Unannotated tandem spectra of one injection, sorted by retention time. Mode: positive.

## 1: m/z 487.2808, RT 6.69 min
81.8891;18.1% 113.1319;16.5% 134.0863;17.7% 175.0471;19.8% 207.1409;21.8% 213.2321;14.8% 217.1473;18.1% 221.1278;15.6% 239.1497;21.4% 240.1576;16.1% 279.0353;18.5% 283.2704;15.6% 301.2716;16.5% 314.2670;15.6% 365.1434;24.7% 379.0114;18.5% 383.1502;18.9% 407.3351;100.0% 408.3398;24.3% 414.3707;22.2% 419.1740;15.6% 429.7527;16.9% 433.2918;21.8% 467.1599;15.2% 473.3232;28.0% 484.2718;20.2% 485.2834;56.8% 485.3242;21.8%

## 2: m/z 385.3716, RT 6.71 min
145.1011;8.2% 184.9609;7.9% 203.9391;10.7% 212.9675;10.2% 219.1638;9.2% 228.9108;7.7% 267.2238;8.2% 280.2832;12.0% 283.2633;7.9% 292.0806;11.5% 297.2739;19.9% 310.1731;7.9% 310.3203;9.7% 319.6669;8.9% 324.3296;50.5% 325.3288;25.0% 331.1411;7.4% 339.2084;10.5% 340.6579;11.7% 343.2158;8.9% 346.1572;10.2% 361.4229;8.4% 362.8054;11.7% 362.8963;9.2% 365.2129;8.4% 383.2022;10.2% 383.2463;8.9% 385.3758;100.0%

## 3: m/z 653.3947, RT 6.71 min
111.0771;31.9% 161.1336;25.3% 184.0741;45.8% 185.0746;27.7% 203.1399;34.9% 208.0899;31.3% 209.1478;25.9% 235.1988;30.1% 252.0685;25.9% 295.2286;35.5% 301.1297;24.7% 317.1914;25.3% 325.2315;25.3% 337.2392;25.3% 349.1780;27.1% 363.2604;28.3% 365.1353;27.1% 393.2267;24.7% 462.3795;32.5% 468.3432;25.3% 494.3665;29.5% 585.8565;31.9% 625.8414;27.1% 639.1409;24.7% 650.4298;36.7% 651.3821;69.3% 651.4553;36.1% 653.3981;100.0%

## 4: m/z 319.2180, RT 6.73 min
77.9764;38.2% 95.0869;87.3% 134.9611;70.9% 166.8221;38.2% 183.0792;100.0% 184.7960;92.7% 228.0324;67.3% 247.2446;60.0% 267.1718;76.3% 301.1367;67.3% 303.2231;58.2% 317.1989;69.1% 317.7129;60.0%

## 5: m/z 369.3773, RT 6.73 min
104.9630;29.6% 151.0809;22.8% 182.9149;22.8% 183.2085;22.2% 185.2291;31.5% 187.9369;25.9% 190.8210;25.3% 199.0292;24.1% 207.0234;29.0% 227.7710;29.0% 258.7259;22.8% 259.0301;28.4% 267.2727;29.0% 273.2407;30.9% 275.2096;26.5% 288.9496;21.6% 305.8245;26.5% 317.2376;24.7% 324.3243;100.0% 325.3290;61.1% 326.2016;35.2% 327.1971;58.0% 329.1920;28.4% 329.2390;27.8% 340.7757;24.1% 345.2064;48.8% 346.2102;43.2% 367.1492;30.3%

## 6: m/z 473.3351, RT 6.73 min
123.0773;72.3% 136.9174;63.1% 144.9909;56.9% 168.0996;83.1% 201.1463;95.4% 217.0945;73.8% 222.9754;73.8% 223.1687;52.3% 227.0597;66.2% 241.1425;52.3% 261.1658;69.2% 271.2244;67.7% 283.0827;49.2% 283.2616;63.1% 286.9738;83.1% 307.0195;67.7% 319.8557;53.8% 351.1112;72.3% 371.2437;53.8% 402.1694;49.2% 433.1615;60.0% 438.2983;66.2% 451.9494;86.1% 470.3349;64.6% 471.1949;53.8% 471.3015;100.0% 471.3937;56.9% 471.4326;55.4%

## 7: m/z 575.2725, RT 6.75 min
142.9375;36.7% 143.0730;36.7% 155.0877;41.7% 177.1100;34.2% 207.1669;37.5% 221.9131;37.5% 222.1414;34.2% 255.1341;50.0% 265.1080;61.7% 283.2635;40.0% 345.0627;35.8% 366.2490;39.2% 371.1561;40.0% 384.0658;47.5% 396.2012;36.7% 403.2485;44.2% 407.3395;35.8% 455.3277;61.7% 465.9310;36.7% 471.3262;37.5% 495.3914;100.0% 496.3300;60.9% 497.3504;43.3% 541.3560;36.7% 557.3941;36.7% 566.8839;40.8% 573.3450;56.7% 573.4614;35.0%

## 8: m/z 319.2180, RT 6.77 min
147.0764;100.0% 165.1249;76.8% 182.0360;55.4% 207.1726;75.0% 239.1287;21.4% 240.2504;80.4% 243.0938;42.9% 244.2247;51.8% 255.2007;58.9% 262.1534;69.6% 262.1760;33.9% 273.0009;46.4% 283.2672;55.4% 285.2235;73.2% 299.2921;58.9% 302.0289;33.9% 308.1963;46.4% 317.0077;80.4% 317.2138;76.8%

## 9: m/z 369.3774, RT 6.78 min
91.0568;30.2% 129.1454;35.3% 153.0323;28.4% 154.8300;24.1% 243.8174;37.1% 248.2913;31.0% 271.1428;31.0% 282.2714;35.3% 296.2722;45.7% 301.1406;37.9% 301.2166;45.7% 302.9254;30.2% 310.2928;40.5% 313.8122;37.9% 323.8660;26.7% 324.2494;24.1% 324.3257;74.2% 325.3199;25.0% 325.3470;29.3% 327.2042;100.0% 334.7371;29.3% 343.3396;36.2% 345.2290;38.8% 352.2126;25.0% 352.2650;35.3% 366.1422;41.4% 367.1383;33.6% 367.1858;28.4%

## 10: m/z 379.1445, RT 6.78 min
118.9439;52.2% 164.8079;50.7% 225.1087;58.0% 243.0194;39.1% 257.2237;44.9% 258.2302;49.3% 266.9087;53.6% 275.1757;76.8% 301.0888;37.7% 305.8910;72.5% 311.1840;46.4% 313.8828;42.0% 315.3902;78.3% 326.6946;68.1% 335.9179;46.4% 338.2859;43.5% 338.3262;43.5% 341.2013;75.3% 344.3420;31.9% 346.9470;46.4% 358.1956;50.7% 360.3649;31.9% 367.7168;91.3% 371.6661;31.9% 373.7448;49.3% 377.0768;37.7% 377.2565;100.0% 377.3164;37.7%

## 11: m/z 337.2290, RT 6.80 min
108.9353;67.8% 119.0805;66.1% 125.1059;74.5% 151.9015;83.0% 153.0542;33.9% 166.1543;54.2% 166.1748;91.5% 181.1532;88.1% 183.0575;22.0% 229.9237;78.0% 235.0706;78.0% 243.0841;76.2% 272.1592;100.0% 277.1730;62.7% 287.1051;50.8% 289.2066;59.3% 291.1968;69.5% 295.1568;52.5% 300.9604;35.6% 319.2791;61.0% 321.2488;49.1% 335.1772;71.2% 335.2209;47.5% 335.2501;66.1%

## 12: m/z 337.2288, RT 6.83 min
125.1081;71.9% 151.1127;94.7% 171.8047;100.0% 196.9929;52.6% 197.0432;71.9% 239.1714;42.1% 240.8426;45.6% 257.2487;82.4% 257.3158;10.5% 279.1846;64.9% 289.1355;66.6% 297.1708;75.4% 311.1483;31.6% 322.0269;52.6% 334.7947;36.9% 335.0569;73.7% 335.1007;33.3% 335.2136;59.7% 335.2554;73.7%

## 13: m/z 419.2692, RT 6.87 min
105.0366;27.2% 110.9809;31.0% 115.9776;25.3% 132.1071;24.7% 135.1093;27.8% 139.9266;24.1% 142.0820;25.9% 163.0750;37.3% 171.1431;30.4% 211.2056;24.7% 239.1565;34.2% 249.8085;37.3% 273.0898;31.0% 283.0429;33.5% 293.1332;27.8% 312.2981;49.4% 329.3081;23.4% 333.1514;29.1% 374.2685;31.6% 380.2489;26.6% 387.2082;29.7% 389.3457;25.9% 401.1568;27.8% 401.2326;26.6% 404.2762;27.8% 414.8170;24.7% 416.3712;100.0% 417.3729;90.5%

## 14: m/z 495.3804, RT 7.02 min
133.0858;82.6% 135.1020;21.6% 160.1068;20.7% 169.1948;18.8% 177.1123;55.9% 205.1801;20.2% 221.1570;17.8% 226.9544;17.8% 239.1467;18.3% 246.9189;18.8% 257.2464;38.5% 257.2881;18.3% 258.2550;18.3% 259.2476;18.3% 301.2662;30.1% 303.2677;19.7% 327.1989;29.6% 363.3019;18.3% 383.2655;22.5% 385.1784;63.9% 407.3320;22.5% 408.2747;18.3% 430.3091;18.3% 431.2840;23.9% 451.3693;17.8% 493.3209;23.9% 493.3622;22.1% 495.3864;100.0%

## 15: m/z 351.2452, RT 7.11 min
138.1568;8.3% 151.0883;6.0% 195.1398;9.8% 211.7842;9.6% 231.8412;8.3% 253.2184;8.9% 282.9789;10.1% 289.1053;5.4% 301.1817;10.1% 331.2029;7.4% 334.2889;6.5% 334.8787;2.7% 349.1979;9.6% 349.2378;9.6% 349.2775;17.4% 351.2497;100.0%

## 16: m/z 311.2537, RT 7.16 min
102.0051;5.1% 105.0692;6.9% 149.0598;6.9% 151.1129;2.4% 161.0479;7.6% 161.1363;7.6% 167.1331;6.7% 167.1515;8.7% 179.1420;5.6% 181.1723;5.1% 185.0126;5.3% 201.0223;5.8% 207.1352;5.6% 219.2024;8.0% 221.1516;6.3% 244.0629;7.8% 253.0209;8.2% 258.2269;8.3% 273.2574;6.7% 286.2361;6.7% 295.8895;5.3% 298.9547;5.6% 299.1956;8.3% 309.1683;8.9% 309.2043;15.2% 309.3188;3.6% 311.2559;100.0%

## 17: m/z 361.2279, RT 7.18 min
102.0393;15.4% 111.0081;12.9% 111.1172;8.8% 119.0901;13.6% 133.0972;12.9% 140.0042;15.4% 144.1272;13.6% 147.1174;9.2% 170.1498;17.7% 236.1465;11.0% 267.1396;21.7% 293.1809;14.0% 294.1700;15.4% 305.3552;10.3% 312.8047;14.0% 314.8532;8.8% 315.1853;9.9% 318.2243;15.1% 325.1998;13.2% 337.8541;13.2% 341.2245;13.2% 341.6990;14.0% 343.2238;16.9% 350.2097;14.7% 357.2169;12.5% 358.0488;19.8% 359.2512;10.7% 361.2322;100.0%

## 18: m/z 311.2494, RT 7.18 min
97.1043;93.7% 121.1048;68.7% 124.0199;33.3% 152.1079;70.8% 163.0191;89.6% 186.1977;47.9% 189.2409;56.2% 193.1931;83.3% 198.1291;62.5% 203.0650;37.5% 227.8374;85.4% 230.0328;95.8% 230.1113;83.3% 237.2213;81.2% 239.7447;70.8% 247.1698;93.7% 259.7228;68.7% 277.8466;70.8% 283.9778;62.5% 291.1600;39.6% 295.8143;87.5% 305.9920;54.2% 306.1835;52.1% 307.2083;66.6% 309.1334;79.2% 309.1929;100.0% 309.2384;60.4%

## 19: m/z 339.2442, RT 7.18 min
87.0508;15.0% 141.1275;17.7% 153.1357;20.9% 165.1709;9.5% 173.1302;22.3% 210.7892;12.3% 219.0228;19.1% 223.1243;23.6% 233.1860;11.4% 273.1884;13.6% 273.2115;5.9% 277.2133;15.9% 279.1985;17.7% 283.1299;13.6% 293.2115;39.6% 301.2200;13.2% 306.9258;5.9% 319.2157;20.0% 319.3259;5.0% 322.2419;15.9% 334.8463;10.9% 335.0394;15.5% 336.7137;20.5% 337.0607;25.0% 337.1054;100.0% 337.2032;16.8% 337.2617;11.4%

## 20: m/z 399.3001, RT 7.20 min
112.0338;34.6% 127.1154;21.4% 145.0869;25.2% 171.1326;20.7% 183.1171;22.6% 189.7861;26.4% 191.0440;23.9% 201.8104;24.5% 230.8848;25.2% 234.9154;23.3% 237.2255;30.2% 283.2800;32.1% 310.1736;22.6% 311.2951;100.0% 312.3014;22.0% 316.2674;25.2% 317.3231;27.7% 329.1671;23.3% 336.9875;26.4% 343.9284;27.7% 363.0752;23.9% 365.3276;23.9% 366.9995;25.2% 371.3399;22.0% 386.4486;38.4% 397.2572;30.2% 397.3348;21.4% 397.3635;26.4%

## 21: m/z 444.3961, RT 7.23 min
95.0869;14.7% 97.0984;16.1% 153.8385;19.4% 194.9705;15.4% 223.8503;19.0% 229.0497;15.0% 242.1421;19.4% 290.1421;15.8% 293.2865;18.6% 309.2804;12.9% 311.1770;14.7% 311.2951;100.0% 312.3006;39.1% 325.3027;24.7% 326.3171;13.6% 335.2580;13.6% 339.9830;16.5% 351.2496;15.0% 367.2170;19.4% 369.2030;14.7% 378.2603;16.1% 383.2041;17.6% 397.3587;14.0% 409.2617;19.7% 420.2095;17.6% 427.3551;17.6% 436.2803;20.4% 442.7981;18.3%

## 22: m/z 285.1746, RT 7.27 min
125.1348;86.3% 146.8421;9.8% 149.1301;74.5% 162.9857;60.8% 179.0298;21.6% 203.1809;76.5% 214.0843;90.2% 221.1365;100.0%

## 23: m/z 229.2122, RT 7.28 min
91.9935;37.0% 97.1081;37.0% 117.0885;42.4% 124.0662;35.9% 125.0996;45.7% 143.8761;41.3% 145.9246;42.4% 163.9349;35.9% 166.1646;29.3% 171.1896;34.8% 176.9745;35.9% 187.1627;38.0% 205.1888;50.0% 213.1156;40.2% 229.2111;100.0%

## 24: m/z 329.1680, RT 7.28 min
109.0974;72.9% 135.1183;42.4% 165.1629;33.9% 167.1487;71.2% 231.0932;72.9% 237.2151;72.9% 258.8922;39.0% 259.0941;37.3% 261.2160;76.3% 273.1715;25.4% 285.1659;66.1% 296.1938;76.3% 297.1812;45.8% 299.3708;55.9% 311.9036;37.3% 312.0266;16.9% 326.3740;100.0% 327.3996;71.2%

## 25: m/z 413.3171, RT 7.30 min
121.0697;86.9% 163.0393;45.6% 170.9946;52.2% 250.1450;78.3% 264.2716;69.6% 271.2509;76.1% 278.7961;65.2% 293.2012;65.2% 301.2130;100.0% 311.3033;82.6% 312.2979;80.4% 313.1919;76.1% 339.1876;78.3% 357.1980;58.7% 388.1955;67.4% 388.8703;39.1% 389.2236;78.3% 396.2722;84.8% 410.3010;52.2% 411.2288;91.3% 411.2766;78.3% 411.3136;73.9% 411.3661;78.3%

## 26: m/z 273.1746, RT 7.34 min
77.0074;28.3% 78.9354;22.1% 104.0839;29.0% 117.0907;30.3% 135.1183;31.0% 187.1682;24.1% 187.9259;22.8% 195.8967;17.2% 201.1632;36.5% 206.0022;10.3% 212.2049;27.6% 219.1373;28.3% 227.8040;20.7% 229.2129;25.5% 230.1139;27.6% 230.2184;100.0% 230.2588;38.6% 230.7877;19.3% 232.2231;32.4% 248.2370;39.3% 249.2357;26.2% 250.9228;29.7% 271.1227;20.7%

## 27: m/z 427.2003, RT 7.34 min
95.0868;67.1% 145.1011;50.6% 151.0344;54.4% 153.0567;41.8% 167.8338;69.6% 189.1639;51.9% 190.8430;49.4% 197.1131;49.4% 229.2170;58.2% 230.2196;59.5% 257.1945;68.4% 270.9097;46.8% 303.2368;53.2% 311.2915;100.0% 325.2208;55.7% 347.3173;51.9% 353.1970;69.6% 358.0783;53.2% 369.9867;46.8% 378.1939;46.8% 385.1831;89.9% 386.1585;54.4% 403.0677;55.7% 411.2928;64.5% 411.3211;53.2% 425.2138;59.5% 425.2848;48.1% 425.3529;57.0%

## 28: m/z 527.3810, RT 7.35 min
118.0532;50.0% 131.1022;56.3% 135.9943;55.0% 171.0959;53.8% 215.0960;51.3% 236.2715;47.5% 255.1399;60.0% 264.7600;46.3% 270.0423;58.8% 273.1715;100.0% 274.1955;66.3% 285.2264;62.5% 291.2818;46.3% 301.2091;47.5% 318.1752;65.0% 327.1943;46.3% 358.6887;50.0% 371.2780;46.3% 397.3184;52.5% 406.1946;63.8% 414.8445;47.5% 458.1522;71.3% 466.3468;48.8% 480.2462;72.5% 503.5873;57.5% 513.3802;48.8% 525.2906;48.8% 525.3372;55.0%

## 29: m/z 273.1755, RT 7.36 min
104.1349;14.8% 104.9917;17.0% 105.0672;25.0% 105.8869;9.1% 149.1304;15.3% 153.8657;13.6% 174.1610;24.4% 210.1800;21.6% 212.2047;25.0% 229.2212;83.0% 230.2198;100.0% 231.2224;47.2% 232.7425;19.3% 235.0376;23.3% 242.1980;21.6% 246.9665;17.6% 248.2161;19.9% 249.2331;15.3% 251.9964;6.2% 268.8242;13.1% 271.1395;23.9% 271.2117;28.4%

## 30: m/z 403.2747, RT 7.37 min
136.1222;96.9% 213.1597;50.8% 229.2155;75.4% 257.1951;70.8% 262.0472;50.8% 266.1972;64.6% 267.1625;60.0% 267.2016;50.8% 275.2881;47.7% 283.2469;50.8% 287.1429;70.8% 290.1422;63.1% 290.9904;69.3% 312.3051;67.7% 313.2802;63.1% 319.2194;53.9% 322.2170;73.8% 325.2698;100.0% 326.2825;52.3% 362.2873;64.6% 371.1983;56.9% 371.3785;86.2% 371.8082;75.4% 380.3149;56.9% 381.3208;72.3% 383.2939;64.6% 384.1321;66.1% 401.2639;61.6%

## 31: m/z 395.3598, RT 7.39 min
91.0625;43.2% 115.0539;42.1% 117.0694;46.3% 119.0851;36.8% 133.1026;83.2% 141.0802;37.9% 143.1016;53.7% 145.1094;47.4% 158.9635;55.8% 163.1513;44.2% 165.1609;41.1% 187.1522;44.2% 205.1878;40.0% 235.2421;46.3% 247.2481;51.6% 272.2715;47.4% 275.2763;39.0% 287.2778;41.1% 301.7558;39.0% 311.2754;46.3% 326.1985;49.5% 327.8073;40.0% 331.1872;47.4% 339.2789;39.0% 349.1825;100.0% 377.3223;71.6% 377.3452;56.8% 393.2984;80.0%

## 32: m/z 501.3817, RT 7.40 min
117.9367;20.5% 229.2246;13.3% 261.1169;15.4% 273.1784;100.0% 274.1882;42.0% 274.3115;13.3% 275.2042;32.3% 281.0741;21.0% 301.2167;17.4% 311.2895;15.4% 316.3101;27.7% 323.1895;20.0% 356.7057;32.8% 362.9237;18.5% 365.1604;17.4% 367.2019;16.9% 405.2493;20.5% 427.4169;15.9% 434.2292;13.8% 436.1391;15.4% 453.1569;14.9% 457.3697;16.9% 485.3767;17.4% 487.4222;24.1% 498.3362;21.0% 499.2558;16.4% 499.3576;35.9% 501.3779;50.2%

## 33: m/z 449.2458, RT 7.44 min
86.9429;6.5% 106.0731;12.0% 136.0546;3.3% 178.9899;10.8% 191.0657;12.0% 193.0761;10.0% 210.1074;9.5% 299.1951;10.3% 314.2489;9.8% 325.2063;3.8% 332.8237;7.0% 341.1613;7.5% 354.4042;7.5% 355.2140;9.5% 355.2628;3.8% 369.2519;11.8% 369.2955;100.0% 369.8680;5.5% 370.2934;22.8% 370.7450;5.3% 371.3009;10.3% 403.4953;9.3% 407.7443;3.0% 410.2117;8.3% 438.8648;15.5% 442.3952;11.0% 447.2225;8.0% 447.2663;13.8%

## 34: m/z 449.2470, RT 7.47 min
107.0843;23.4% 164.1468;18.5% 192.1267;23.4% 221.0865;18.9% 235.1352;16.7% 297.8752;13.2% 308.1823;15.9% 321.2351;16.7% 323.2574;16.3% 351.2496;16.7% 353.2481;19.8% 364.1987;15.9% 369.2183;21.1% 369.3000;100.0% 370.3078;17.6% 371.3247;21.1% 372.7567;15.4% 381.3129;21.1% 407.3313;15.9% 421.2628;21.6% 423.2300;21.1% 434.6895;25.6% 446.2901;17.6% 446.8026;23.8% 447.2445;13.7% 447.2943;13.7% 447.3044;30.8% 449.2439;16.7%

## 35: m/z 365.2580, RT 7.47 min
130.9726;59.7% 138.1032;40.3% 178.2188;54.8% 194.1043;58.1% 220.7493;51.6% 221.1191;69.4% 223.1303;71.0% 225.1535;62.9% 230.8183;53.2% 272.0777;51.6% 275.1543;61.3% 275.2814;30.6% 277.1702;45.2% 297.1954;16.1% 303.2234;72.6% 310.2963;64.5% 315.1323;11.3% 323.2252;71.0% 325.1998;45.2% 325.9576;62.9% 331.8593;56.5% 339.0441;61.3% 362.7833;64.5% 363.1852;46.8% 363.2545;100.0% 363.2952;82.3%

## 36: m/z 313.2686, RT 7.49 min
111.0794;24.5% 125.0971;21.9% 131.0864;9.3% 149.0622;30.5% 160.1223;32.4% 171.1221;21.2% 206.2024;21.2% 240.2502;22.5% 251.1438;23.8% 254.1429;33.8% 293.1296;19.2% 293.1841;27.8% 311.1845;27.1% 311.2539;100.0%

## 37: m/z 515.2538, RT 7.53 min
109.0623;46.9% 119.0286;55.6% 142.9413;100.0% 151.0372;97.5% 215.0235;60.5% 249.1420;49.4% 260.0149;51.8% 278.1387;45.7% 291.1703;44.4% 339.3155;53.1% 365.2289;49.4% 391.2881;50.6% 412.3115;77.8% 421.2874;43.2% 435.3580;46.9% 445.3441;34.6% 447.1689;44.4% 475.2439;30.9% 482.3164;46.9% 482.8148;48.1% 483.8169;43.2% 485.2714;54.3% 491.2879;49.4% 500.3554;38.3% 511.8311;42.0% 512.3265;39.5% 512.3896;44.4% 513.3181;45.7%

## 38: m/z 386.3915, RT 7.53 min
97.0625;32.0% 109.0977;28.8% 109.1351;15.0% 115.1264;22.2% 218.0813;22.9% 231.2419;24.2% 255.2358;13.1% 274.9778;26.8% 277.2146;54.9% 312.6710;32.7% 320.9392;26.8% 321.2352;11.1% 324.3606;24.8% 338.3680;27.4% 350.3699;28.8% 353.3006;23.5% 364.7536;43.1% 367.1980;19.0% 367.9498;18.3% 368.2705;23.5% 368.3894;100.0% 369.3854;19.6% 370.4011;20.9% 380.4391;11.8% 383.9371;14.4% 384.3152;27.4%

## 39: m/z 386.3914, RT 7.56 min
167.1076;13.9% 193.1570;16.0% 199.0938;27.8% 215.1283;13.9% 234.1776;6.2% 312.3891;5.2% 316.8267;7.7% 335.2868;19.6% 350.3807;19.1% 351.7791;24.2% 353.1617;18.6% 353.2964;19.6% 368.3929;100.0% 368.4343;7.2% 369.3948;22.7% 370.8182;16.5% 370.9601;4.6% 371.7195;13.9% 373.9869;9.3% 384.2798;21.6% 384.3280;25.8%

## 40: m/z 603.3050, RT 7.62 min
141.0496;3.4% 195.0596;3.4% 196.0699;4.4% 236.1987;3.8% 241.0966;3.7% 265.1029;6.2% 268.7428;3.7% 287.1396;3.5% 299.1875;4.5% 325.1965;4.0% 337.1962;4.7% 341.1918;4.4% 370.1868;3.9% 431.3062;3.8% 444.3285;3.7% 479.3359;4.1% 483.3623;5.3% 484.3427;3.6% 484.3777;6.4% 499.3596;4.1% 523.4291;4.3% 544.2963;5.1% 545.4020;4.1% 566.8225;3.6% 601.4037;3.5% 601.4357;4.1% 601.5952;5.0% 603.3127;100.0%

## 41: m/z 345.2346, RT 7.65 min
127.1493;6.4% 154.8797;2.0% 163.0739;7.8% 197.8465;7.4% 209.1427;5.8% 218.0285;3.0% 254.8355;3.4% 274.1370;8.0% 277.0711;9.3% 294.1328;2.4% 294.9252;3.6% 299.1992;6.4% 326.2707;5.2% 327.1809;6.4% 327.2097;8.3% 341.9606;4.1% 342.4172;2.4% 343.2277;4.7% 345.2388;100.0%

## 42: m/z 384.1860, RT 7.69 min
108.9729;22.4% 144.9790;32.1% 189.0027;26.9% 203.8967;27.6% 216.0080;25.4% 219.8010;33.6% 229.7852;30.6% 265.2463;21.6% 271.7165;29.1% 272.0705;100.0% 273.0674;31.3% 296.0915;32.1% 301.1473;25.4% 303.2649;26.9% 304.1389;16.4% 310.2190;17.9% 320.1550;33.6% 320.9746;23.1% 337.1848;37.3% 338.1942;14.2% 339.3445;23.9% 343.1978;32.8% 349.0037;22.4% 360.1909;19.4% 368.2129;13.4% 369.3787;39.5% 382.2227;29.1% 382.3044;20.1%

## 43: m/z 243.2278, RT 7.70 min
103.0793;13.8% 103.9602;7.7% 104.0759;13.1% 109.1017;18.8% 117.1016;16.9% 125.0953;14.6% 131.1001;10.0% 135.1185;16.9% 145.1276;12.7% 146.8157;13.1% 149.1327;9.6% 161.0479;10.4% 170.1627;13.5% 205.2033;13.5% 219.0344;4.2% 228.7666;15.8% 238.9317;15.4% 243.2302;100.0%

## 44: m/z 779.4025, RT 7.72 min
111.0415;50.9% 195.0703;36.2% 220.1462;47.4% 239.0916;37.1% 243.1246;52.6% 263.1079;47.4% 265.0193;38.8% 265.1003;38.8% 267.1394;37.1% 284.1285;44.0% 294.2106;40.5% 298.1910;38.8% 307.2452;37.1% 311.2258;36.2% 327.1369;41.4% 339.2857;61.2% 419.2445;35.4% 467.3362;40.5% 647.3317;35.4% 659.4736;100.0% 660.4674;57.8% 660.5775;38.0% 701.6183;36.2% 708.3456;39.7% 761.5129;39.7% 776.5048;41.4% 777.4310;63.0% 777.5668;43.1%

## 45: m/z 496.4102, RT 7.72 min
139.9028;49.2% 177.1119;61.2% 203.7887;65.6% 207.9150;79.1% 217.0886;47.7% 223.1003;65.6% 226.9518;74.6% 237.2315;71.6% 245.1367;65.6% 247.1646;83.6% 283.1714;55.2% 284.1721;52.2% 287.2773;76.1% 329.2390;58.2% 376.2806;74.6% 384.1950;64.2% 385.2050;53.7% 386.1353;49.2% 426.1293;62.7% 427.2517;47.7% 468.8390;61.2% 479.3895;100.0% 480.3767;64.2% 490.2863;56.7% 493.3456;62.7% 494.2872;82.1% 494.3462;55.2% 494.9069;55.2%

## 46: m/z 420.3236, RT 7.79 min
87.9035;6.4% 171.1392;100.0% 171.2110;2.4% 172.1427;9.7% 173.1462;8.7% 227.1264;7.3% 245.2278;12.5% 267.2572;2.8% 273.2317;8.3% 336.0937;3.8% 339.2895;8.5% 339.7047;2.8% 339.7561;6.6% 340.2900;8.0% 341.1847;11.3% 377.2050;7.8% 393.4532;11.3% 404.2998;9.2% 414.8824;5.7% 416.7372;5.0% 418.3152;5.9% 420.3244;7.6%

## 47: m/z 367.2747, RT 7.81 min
119.0677;6.1% 120.0252;6.1% 133.9528;7.3% 194.9955;7.2% 203.8145;5.3% 212.9389;9.4% 253.2143;7.2% 257.1568;10.4% 261.2263;4.9% 280.0107;6.0% 284.8943;5.8% 322.1583;5.6% 324.2603;6.3% 324.8662;6.3% 325.1713;5.1% 325.2107;5.6% 327.8362;8.9% 331.2361;6.1% 344.1833;7.5% 345.1774;5.6% 348.1977;7.5% 354.0605;6.6% 363.9102;7.5% 365.1347;100.0% 365.2644;10.6% 365.2958;5.5% 365.3202;9.4%

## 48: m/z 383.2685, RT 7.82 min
137.9419;12.3% 139.0873;11.6% 147.9418;20.6% 148.0484;20.0% 171.9747;21.3% 177.1815;23.9% 221.2317;42.6% 224.0679;20.0% 255.1182;23.9% 259.9411;20.0% 295.2567;21.9% 309.2491;21.9% 313.2097;38.7% 313.2344;14.2% 313.2872;12.3% 314.3309;9.7% 319.2016;17.4% 321.3173;31.6% 344.1686;18.1% 366.2338;17.4% 367.2782;29.7% 368.3852;25.8% 379.0002;7.1% 380.0812;20.0% 381.1343;27.1% 381.1848;12.3% 381.2159;21.9% 381.2620;100.0%

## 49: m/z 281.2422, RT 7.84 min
107.0861;21.2% 111.1149;35.8% 133.1061;36.4% 134.1046;21.2% 135.1160;25.2% 141.1201;22.5% 142.0556;20.5% 147.1219;28.5% 149.1349;28.5% 151.1371;32.4% 153.8357;25.8% 161.1337;19.9% 177.1652;21.2% 179.1364;21.9% 195.1758;38.4% 204.2433;25.2% 221.1927;18.5% 221.2211;31.1% 222.8653;20.5% 223.1328;24.5% 226.2056;25.2% 241.8878;25.2% 245.2267;56.3% 246.2315;26.5% 263.2374;100.0% 264.2421;24.5% 265.2201;28.5% 279.1681;33.1%

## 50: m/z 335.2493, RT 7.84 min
105.0323;34.6% 105.0466;30.8% 112.0083;34.6% 226.1787;100.0% 241.1825;82.7% 254.2441;71.1% 311.8579;46.2%

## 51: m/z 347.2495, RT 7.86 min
95.0829;50.0% 165.1144;75.8% 175.1471;43.6% 202.0591;51.6% 233.1674;48.4% 234.1044;72.6% 234.2476;82.3% 253.2550;22.6% 279.9402;51.6% 282.2494;100.0% 311.2397;46.8% 327.2773;54.8% 345.1767;48.4% 345.2439;54.8% 345.3025;53.2%

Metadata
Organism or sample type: Homo sapiens
MS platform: maXis
Preparation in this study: Moist swabs (50% ethanol), extracted in ethanol-water (1:1); reverse-phase C18 LC, ESI positive, Bruker maXis Impact MS/MS.
Material: skin swab
Extract: ethanol-water (1:1)
Method: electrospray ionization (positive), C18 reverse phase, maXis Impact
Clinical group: healthy
Title: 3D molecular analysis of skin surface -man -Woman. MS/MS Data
